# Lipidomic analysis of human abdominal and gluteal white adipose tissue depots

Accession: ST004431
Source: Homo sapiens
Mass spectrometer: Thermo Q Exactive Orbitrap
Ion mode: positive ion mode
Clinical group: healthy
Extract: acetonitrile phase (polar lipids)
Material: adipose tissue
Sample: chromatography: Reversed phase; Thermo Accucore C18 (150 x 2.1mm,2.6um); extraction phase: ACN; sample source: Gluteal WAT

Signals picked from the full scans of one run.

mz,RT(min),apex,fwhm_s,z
637.971,10.81,9.5e4,35,-
593.419,10.85,4.2e5,21,-
856.584,10.85,4.1e5,16,1
494.494,10.85,2.3e5,11,-
924.496,10.85,1.6e5,24,-
562.453,10.85,1.5e5,21,-
268.212,10.85,9.8e4,32,-
468.478,10.89,3.0e5,13,-
556.495,10.89,1.5e5,16,-
277.128,10.89,1.1e5,53,-
547.472,10.94,2.4e5,21,-
533.455,10.94,1.8e5,37,-
566.890,10.94,1.4e5,13,-
654.568,10.94,1.3e5,254,-
425.215,10.94,1.3e5,16,-
522.385,10.94,1.3e5,16,-
469.330,10.94,1.2e5,13,-
368.883,10.94,1.1e5,11,-
511.473,10.94,1.0e5,32,-
682.365,10.94,1.0e5,13,-
770.511,10.98,5.5e5,16,1
358.201,10.98,1.4e5,13,-
861.578,10.98,1.3e5,13,-
392.265,10.98,1.2e5,13,-
415.273,10.98,1.1e5,11,-
834.559,11.03,3.4e5,13,-
839.629,11.03,1.7e5,19,-
779.577,11.07,5.3e5,16,-
730.539,11.07,4.6e5,16,1
812.479,11.07,4.1e5,13,1
824.618,11.07,1.6e5,19,-
390.322,11.07,1.1e5,61,-
312.253,11.07,9.2e4,19,-
775.073,11.12,3.7e5,13,-
788.078,11.12,3.0e5,13,-
782.060,11.12,1.9e5,16,-
801.087,11.12,1.9e5,26,-
894.561,11.12,1.8e5,11,-
779.079,11.12,1.7e5,11,-
774.064,11.12,1.7e5,16,-
